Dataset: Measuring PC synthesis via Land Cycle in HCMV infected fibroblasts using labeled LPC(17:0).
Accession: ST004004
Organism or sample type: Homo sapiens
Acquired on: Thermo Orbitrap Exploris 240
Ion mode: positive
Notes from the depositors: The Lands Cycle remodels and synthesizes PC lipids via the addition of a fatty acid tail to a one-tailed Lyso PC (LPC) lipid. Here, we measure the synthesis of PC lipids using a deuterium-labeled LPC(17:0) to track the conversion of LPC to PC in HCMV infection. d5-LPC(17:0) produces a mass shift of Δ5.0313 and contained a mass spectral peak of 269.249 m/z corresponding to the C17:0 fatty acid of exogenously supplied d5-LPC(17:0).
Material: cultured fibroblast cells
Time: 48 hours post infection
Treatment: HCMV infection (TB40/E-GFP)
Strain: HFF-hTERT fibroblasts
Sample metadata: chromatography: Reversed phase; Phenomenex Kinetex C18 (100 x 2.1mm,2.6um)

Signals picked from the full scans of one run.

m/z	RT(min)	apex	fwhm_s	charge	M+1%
1427.0210	8.19	5.4e5	4	1	70
694.4962	8.19	3.3e5	4	-	-
1414.0103	8.19	3.1e5	3	-	-
799.5429	8.19	2.8e5	4	-	-
668.6668	8.19	1.8e5	4	-	-
1061.6238	8.19	1.6e5	4	-	-
986.7489	8.19	1.6e5	4	-	-
858.5237	8.19	1.3e5	5	-	-
702.5419	8.19	1.2e5	4	-	-
546.3596	8.19	1.1e5	14	-	-
277.1797	8.19	8.2e4	7	-	-
531.2716	8.19	7.7e4	6	-	-
774.5386	8.20	6.0e5	6	1	49
762.5588	8.20	3.2e5	4	1	71
695.6375	8.20	2.4e5	9	-	-
753.4233	8.20	1.6e5	3	-	-
658.5407	8.20	1.6e5	3	-	-
805.6417	8.20	1.3e5	16	-	-
762.6287	8.20	1.0e5	23	-	-
660.5925	8.21	6.6e5	4	1	39
607.3910	8.21	6.0e5	4	1	36
885.7863	8.21	5.1e5	5	1	54
701.4093	8.21	4.8e5	4	1	53
823.6400	8.21	3.8e5	11	-	-
1347.8821	8.21	3.2e5	3	1	62
564.4316	8.21	1.7e5	30	-	-
827.6888	8.21	1.5e5	7	-	-
847.6264	8.21	1.4e5	21	-	-
918.7102	8.21	1.3e5	6	-	-
656.6184	8.21	1.1e5	9	-	-
842.5268	8.21	1.1e5	4	-	-
589.5549	8.21	1.0e5	4	-	-
593.5974	8.22	3.8e5	5	1	43
604.6028	8.22	2.2e5	2	-	-
577.4801	8.22	1.8e5	4	-	-
537.4871	8.22	1.5e5	6	-	-
847.6657	8.22	7.9e4	3	-	-
643.5288	8.22	6.9e4	2	-	-
610.5405	8.23	6.1e5	7	-	-
766.6555	8.23	4.8e5	5	1	49
587.5484	8.23	1.4e5	5	-	-
694.7192	8.23	1.1e5	4	-	-
848.6135	8.23	9.7e4	3	-	-
251.1643	8.23	9.2e4	5	-	-
355.0698	8.23	8.1e4	9	-	-
825.6848	8.24	5.6e5	10	1	69
802.5734	8.24	5.3e5	9	1	59
652.6712	8.24	2.3e5	5	-	-
623.5827	8.24	1.2e5	2	-	-
850.5562	8.24	1.1e5	12	-	-
624.6407	8.24	9.2e4	3	-	-
630.4793	8.24	8.7e4	9	-	-
793.6224	8.24	8.6e4	4	-	-
409.1616	8.24	7.1e4	4	-	-
615.4962	8.25	3.7e5	8	1	37
842.5631	8.25	2.9e5	5	1	39
824.5534	8.25	1.8e5	8	1	63
771.6374	8.25	1.8e5	3	-	-
749.5886	8.25	9.9e4	4	-	-
624.2361	8.26	3.9e5	6	1	50
611.5437	8.26	2.6e5	8	-	-
680.6188	8.26	1.3e5	9	-	-
694.6342	8.27	4.2e5	9	-	-
848.6388	8.27	2.2e5	6	-	-
869.6070	8.27	1.4e5	6	-	-
453.2246	8.27	9.2e4	11	-	-
630.6188	8.28	3.1e5	4	1	51
877.6388	8.28	2.5e5	7	-	-
876.6704	8.28	2.3e5	4	1	76
854.6903	8.28	2.0e5	4	-	-
869.7550	8.28	1.9e5	4	1	74
296.3311	8.28	1.9e5	4	-	-
858.6618	8.28	1.8e5	4	1	58
648.6296	8.28	1.7e5	6	-	-
764.6396	8.28	1.7e5	35	-	-
937.8002	8.28	1.4e5	3	-	-
955.8098	8.28	1.3e5	3	-	-
764.6046	8.28	1.1e5	8	-	-
871.6215	8.28	1.0e5	11	-	-
802.6836	8.29	3.4e5	7	1	21
575.5032	8.29	2.5e5	7	1	38
897.7856	8.29	2.4e5	4	1	60
900.6489	8.29	1.9e5	7	-	-
868.6041	8.29	1.5e5	12	-	-
371.1014	8.29	6.5e4	6	-	-
429.0888	8.29	6.1e4	4	-	-
825.6198	8.30	2.6e5	10	-	-
1139.8210	8.30	1.1e5	3	-	-
839.6788	8.31	4.6e5	6	1	50
852.6471	8.31	4.5e5	12	1	50
846.6231	8.31	2.7e5	22	-	-
872.6370	8.31	2.0e5	18	-	-
869.6618	8.31	1.4e5	7	1	76
879.6719	8.31	1.4e5	6	1	48
339.3451	8.31	1.1e5	66	-	-
849.6422	8.31	1.1e5	3	-	-
778.5731	8.33	4.3e5	8	1	62
897.6359	8.33	3.0e5	11	1	61
203.0811	8.33	2.9e5	9	-	-
890.6636	8.33	2.9e5	12	1	57
870.1613	8.33	2.6e5	3	-	-
894.6258	8.33	2.3e5	7	1	81
893.6252	8.33	2.2e5	13	-	-
598.5403	8.33	1.9e5	4	-	-
785.6524	8.33	1.6e5	10	-	-
603.4959	8.33	1.6e5	5	-	-
904.1567	8.33	1.6e5	4	-	-
626.5868	8.33	1.5e5	9	-	-
965.6250	8.33	1.5e5	13	-	-
823.1308	8.33	1.4e5	9	-	-
833.1606	8.33	1.4e5	8	-	-
744.6505	8.33	1.1e5	4	-	-
867.1533	8.33	1.1e5	7	-	-
765.6437	8.33	8.9e4	4	-	-
962.6156	8.33	8.4e4	3	-	-
660.6145	8.33	8.2e4	7	-	-
846.5919	8.33	6.9e4	7	-	-
851.6392	8.34	3.6e5	8	-	-
920.6434	8.34	2.7e5	10	1	58
682.6343	8.34	2.0e5	4	1	50
822.6603	8.34	1.5e5	5	2	143
933.6350	8.34	9.6e4	8	1	89
440.3583	8.34	9.6e4	15	-	-
1389.8959	8.34	9.5e4	3	-	-
825.1744	8.34	8.0e4	5	-	-
225.1962	8.34	7.3e4	4	-	-
426.3194	8.35	2.6e5	9	2	64
865.1471	8.35	1.2e5	4	-	-
849.6534	8.35	9.0e4	3	-	-
796.5834	8.36	4.5e5	7	1	45
971.6409	8.36	2.4e5	11	1	65
644.5975	8.36	2.4e5	8	1	31
1150.8192	8.36	2.0e5	4	1	63
1075.8712	8.36	1.8e5	4	1	86
614.5856	8.36	1.6e5	3	-	-
632.5976	8.36	1.5e5	4	1	48
660.5563	8.36	1.4e5	5	1	66
1064.7214	8.36	1.3e5	3	-	-
1172.8009	8.36	1.1e5	4	-	-
720.6506	8.37	2.2e5	7	1	58
837.1710	8.37	1.4e5	7	-	-
956.7412	8.37	9.0e4	3	-	-
966.6280	8.37	8.7e4	11	-	-
299.0617	8.37	8.0e4	25	-	-
339.2895	8.37	7.9e4	4	-	-
636.5565	8.38	3.3e5	6	1	49
808.6648	8.38	2.3e5	4	-	-
800.5539	8.38	1.2e5	12	-	-
641.5119	8.39	2.6e5	6	1	37
786.6818	8.39	2.4e5	4	-	-
654.5781	8.39	8.8e4	4	-	-
889.6492	8.39	7.4e4	10	-	-
398.3348	8.40	5.5e5	6	1	13
1000.7661	8.40	3.7e5	4	1	47
1215.9924	8.40	3.0e5	3	1	65
825.6554	8.40	2.7e5	23	-	-
597.5088	8.40	2.2e5	6	1	45
696.6145	8.40	1.9e5	4	1	58
858.6802	8.40	1.5e5	4	1	49
1211.0365	8.40	1.0e5	3	-	-
830.6075	8.40	9.3e4	7	-	-
763.5314	8.40	9.2e4	26	-	-
1033.6119	8.40	9.1e4	10	-	-
1039.6285	8.40	7.9e4	11	-	-
576.5715	8.41	6.1e5	4	1	50
635.4649	8.41	5.2e5	4	1	43
594.5821	8.41	4.3e5	4	1	48
641.5463	8.41	3.5e5	5	-	-
1022.7480	8.41	2.5e5	5	1	73
693.5639	8.41	1.5e5	4	-	-
687.4781	8.41	1.4e5	4	-	-
688.6084	8.41	1.2e5	6	-	-
806.6063	8.42	4.0e5	7	1	46
636.5924	8.42	3.1e5	4	1	44
616.5637	8.42	2.6e5	4	-	-
601.5215	8.42	2.3e5	9	1	35
695.7029	8.42	1.4e5	4	1	70
828.5847	8.42	1.2e5	11	-	-
873.6413	8.42	1.1e5	24	-	-
737.7129	8.42	9.9e4	4	-	-
536.4002	8.42	8.0e4	51	-	-
366.3731	8.42	7.0e4	14	-	-
878.6623	8.42	6.6e4	4	-	-
824.6521	8.43	5.0e5	27	-	-
812.6984	8.43	2.8e5	4	-	-
830.7069	8.43	1.7e5	4	1	33
744.5547	8.43	9.9e4	9	-	-
792.6377	8.43	9.9e4	11	-	-
730.5385	8.43	9.5e4	16	-	-
748.5839	8.43	6.3e4	13	-	-
834.6808	8.44	2.6e5	4	-	-
823.6026	8.44	2.2e5	7	-	-
852.6906	8.44	1.5e5	3	1	44
363.1567	8.44	7.5e4	10	-	-
820.6635	8.45	6.6e5	5	1	49
481.4251	8.45	4.4e5	6	1	35
888.6464	8.45	1.3e5	10	-	-
806.6502	8.45	1.1e5	6	1	47
798.6820	8.46	6.4e5	4	1	36
313.2737	8.46	5.6e5	4	1	20
784.5096	8.46	8.0e4	21	-	-
625.5401	8.46	7.7e4	6	-	-
815.5636	8.46	6.8e4	13	-	-
721.7186	8.47	5.5e5	6	1	51
822.5984	8.47	4.5e5	7	-	-
656.6182	8.47	3.8e5	4	1	39
628.5866	8.47	2.5e5	4	1	43
669.5782	8.47	2.0e5	4	-	-
494.4115	8.47	1.5e5	3	-	-
747.7155	8.47	1.5e5	5	-	-
502.4104	8.47	1.5e5	14	-	-
663.4947	8.47	1.4e5	6	-	-
569.5137	8.47	1.2e5	2	-	-
572.4886	8.47	1.0e5	17	-	-
899.8023	8.47	8.7e4	4	-	-
635.5030	8.47	7.1e4	4	-	-
912.5662	8.47	6.2e4	3	-	-
506.4204	8.47	6.0e4	3	-	-
810.5267	8.47	5.9e4	16	-	-
546.3597	8.47	5.7e4	4	-	-
906.2595	8.47	5.4e4	5	-	-
521.4392	8.47	5.4e4	10	-	-
861.6814	8.48	2.0e5	9	1	53
659.4831	8.48	8.1e4	4	-	-
790.6872	8.49	6.6e5	9	1	26
811.6663	8.49	3.9e5	10	1	41
824.6976	8.49	3.1e5	3	1	51
848.6529	8.49	1.9e5	12	1	51
607.4701	8.49	1.6e5	4	-	-
610.6247	8.49	1.5e5	4	-	-
976.7660	8.49	1.3e5	3	1	53
844.5779	8.49	1.3e5	6	1	64
707.7021	8.49	1.0e5	5	1	47
835.5273	8.49	1.0e5	14	-	-
704.5204	8.49	7.3e4	13	-	-
306.2768	8.49	5.5e4	26	-	-
638.6561	8.50	3.6e5	4	1	38
573.5330	8.50	3.1e5	4	1	37
846.6786	8.50	2.8e5	4	1	59
998.7467	8.50	6.1e4	4	-	-
804.6951	8.51	6.7e4	9	-	-
684.5902	8.52	3.0e5	5	1	48
749.7146	8.52	1.0e5	6	-	-
757.6378	8.52	6.9e4	3	-	-
763.7292	8.53	4.7e5	6	1	50
823.6667	8.53	3.1e5	9	-	-
818.1882	8.53	2.0e5	6	1	67
380.3523	8.53	1.3e5	7	-	-
804.5884	8.54	3.7e5	8	1	55
826.5699	8.54	1.6e5	7	1	47
578.5865	8.54	8.7e4	3	-	-
800.6522	8.56	5.6e5	13	1	44
682.6345	8.56	3.3e5	5	1	47
740.6576	8.56	3.0e5	4	1	29
854.6638	8.56	2.5e5	14	1	43
1164.8333	8.56	2.1e5	5	1	64
808.6205	8.56	1.9e5	14	1	48
654.6031	8.56	1.5e5	6	1	68
754.6723	8.56	1.1e5	3	-	-
756.6349	8.56	1.0e5	6	-	-
560.4794	8.56	9.5e4	11	-	-
732.5888	8.56	8.8e4	8	-	-
751.5627	8.56	8.8e4	7	-	-
579.5342	8.56	8.2e4	4	-	-
668.6190	8.56	7.7e4	3	-	-
656.5627	8.56	6.7e4	4	-	-
548.3584	8.56	6.1e4	21	-	-
754.5738	8.56	5.2e4	7	-	-
339.2894	8.57	4.2e5	4	1	21
596.5975	8.57	1.4e5	4	1	40
595.5295	8.57	1.4e5	3	1	40
661.5188	8.57	1.3e5	4	-	-
765.6436	8.57	9.7e4	18	-	-
685.4991	8.57	6.7e4	3	-	-
849.6840	8.58	1.8e5	9	-	-
1186.8153	8.58	1.5e5	4	1	54
633.4856	8.58	1.3e5	5	1	56
988.7659	8.58	8.7e4	3	-	-
385.2738	8.58	6.6e4	4	-	-
850.6318	8.59	1.4e5	6	-	-
647.5009	8.60	6.7e4	3	-	-
575.5014	8.60	6.2e4	7	-	-
642.5473	8.60	5.8e4	3	-	-
773.7309	8.61	3.4e5	4	1	49
733.7181	8.61	2.1e5	4	1	56
694.5922	8.61	1.3e5	4	1	47
673.6120	8.61	9.0e4	4	-	-
705.6868	8.61	8.2e4	4	-	-
830.6038	8.61	7.8e4	11	-	-
690.6512	8.61	6.8e4	3	-	-
736.5790	8.61	6.1e4	9	-	-
880.6809	8.62	8.9e4	15	-	-
772.7343	8.62	8.3e4	4	-	-
652.6241	8.62	8.1e4	4	1	56
932.6331	8.62	5.5e4	9	-	-
773.6535	8.63	6.5e4	4	-	-
822.6807	8.63	5.4e4	4	-	-
720.5537	8.63	5.4e4	4	-	-
371.1013	8.63	5.2e4	14	-	-
622.6135	8.64	2.0e5	4	1	56
623.5011	8.64	1.1e5	4	1	40
848.6164	8.64	9.2e4	6	-	-
644.5958	8.64	5.4e4	3	-	-
758.6061	8.65	7.0e5	7	1	48
780.5883	8.65	2.9e5	7	1	53
826.6317	8.65	2.9e5	10	1	53
590.5870	8.65	2.0e5	4	1	35
666.6397	8.65	1.4e5	4	1	55
802.5705	8.65	1.3e5	6	1	38
782.6502	8.65	1.2e5	4	-	-
618.5458	8.65	1.2e5	4	-	-
608.5980	8.65	1.1e5	4	-	-
702.6403	8.65	7.8e4	4	-	-
361.2739	8.65	7.6e4	8	-	-
630.5798	8.65	7.0e4	3	-	-
609.5930	8.66	2.0e5	4	1	45
710.7137	8.66	1.8e5	4	1	42
686.5723	8.66	1.1e5	4	-	-
877.6896	8.66	8.1e4	5	-	-
866.7437	8.66	6.3e4	3	1	86
928.6629	8.66	6.3e4	3	-	-
643.5275	8.67	6.8e5	8	1	49
878.6868	8.67	3.3e5	4	1	51
632.6341	8.67	3.0e5	4	1	51
902.6668	8.67	2.7e5	4	1	45
899.8027	8.67	1.8e5	4	1	60
856.7053	8.67	1.4e5	4	1	50
650.6449	8.67	1.3e5	4	1	42
708.6505	8.67	1.1e5	7	-	-
871.7711	8.67	1.0e5	4	1	65
680.6194	8.67	7.7e4	7	-	-
957.8256	8.67	6.9e4	4	-	-
939.8150	8.67	6.8e4	3	-	-
722.6662	8.68	6.5e5	8	1	58
760.6171	8.68	1.5e5	9	1	43
892.6384	8.68	7.7e4	3	-	-
922.6956	8.68	7.6e4	4	-	-
766.6754	8.68	6.8e4	3	-	-
698.2552	8.69	4.5e5	5	1	61
687.5756	8.69	5.8e4	4	-	-
656.5979	8.70	5.7e5	4	1	51
603.5348	8.70	4.2e5	6	1	47
520.5089	8.70	3.5e5	4	1	33
761.7314	8.70	1.0e5	5	-	-
680.7034	8.70	8.4e4	3	-	-
660.6131	8.70	8.3e4	8	1	63
860.6964	8.71	6.3e5	4	1	58
730.6136	8.71	5.8e5	4	1	57
735.7343	8.71	3.9e5	5	1	57
694.7185	8.71	2.7e5	4	1	44
721.7184	8.71	7.9e4	3	1	57
838.7142	8.72	5.4e5	4	1	57
662.5722	8.72	5.4e5	4	1	48
605.5119	8.72	1.7e5	6	1	44
600.5561	8.72	1.2e5	6	-	-
820.7028	8.72	1.0e5	4	-	-
939.8345	8.72	9.4e4	4	-	-
732.6498	8.72	7.7e4	3	-	-
221.1172	8.72	6.8e4	65	-	-
790.6561	8.72	6.6e4	12	-	-
716.6399	8.72	6.4e4	3	-	-
746.6660	8.73	3.9e5	4	1	40
892.6790	8.73	3.6e5	13	1	62
667.5274	8.73	3.0e5	4	1	51
565.5191	8.73	2.6e5	4	1	33
684.6500	8.73	2.4e5	5	1	42
850.6653	8.73	1.9e5	16	1	68
831.6673	8.73	1.2e5	8	-	-
916.6787	8.73	1.1e5	24	1	75
672.6292	8.73	1.0e5	7	-	-
645.5442	8.73	7.9e4	3	-	-
828.5851	8.73	7.8e4	6	-	-
516.3320	8.73	5.6e4	19	-	-
784.6217	8.74	4.1e5	8	1	53
826.6679	8.74	3.1e5	20	1	44
806.6034	8.74	1.9e5	7	1	54
895.6419	8.74	1.6e5	9	1	82
808.6672	8.74	1.2e5	6	1	47
892.7594	8.74	9.8e4	4	1	46
853.6534	8.74	8.8e4	9	-	-
655.6210	8.74	6.4e4	3	-	-
881.6833	8.74	6.2e4	15	-	-
792.6707	8.74	5.6e4	14	-	-
601.4865	8.74	5.6e4	28	-	-
836.6693	8.75	8.6e4	11	-	-
654.6187	8.75	8.3e4	5	-	-
451.3614	8.75	5.6e4	14	-	-
905.6695	8.77	5.1e5	10	1	57
839.6886	8.77	4.3e5	9	-	-
838.1837	8.77	1.7e5	6	-	-
967.6392	8.77	1.2e5	11	1	48
442.2953	8.77	8.5e4	29	-	-
425.1742	8.77	7.1e4	54	-	-
441.2977	8.77	6.5e4	55	-	-
382.1708	8.77	6.3e4	57	-	-
673.6328	8.77	6.3e4	5	-	-
1035.6283	8.77	5.8e4	11	-	-
973.6569	8.78	1.6e5	9	-	-
923.6617	8.78	1.0e5	11	-	-
427.3272	8.78	9.3e4	7	-	-
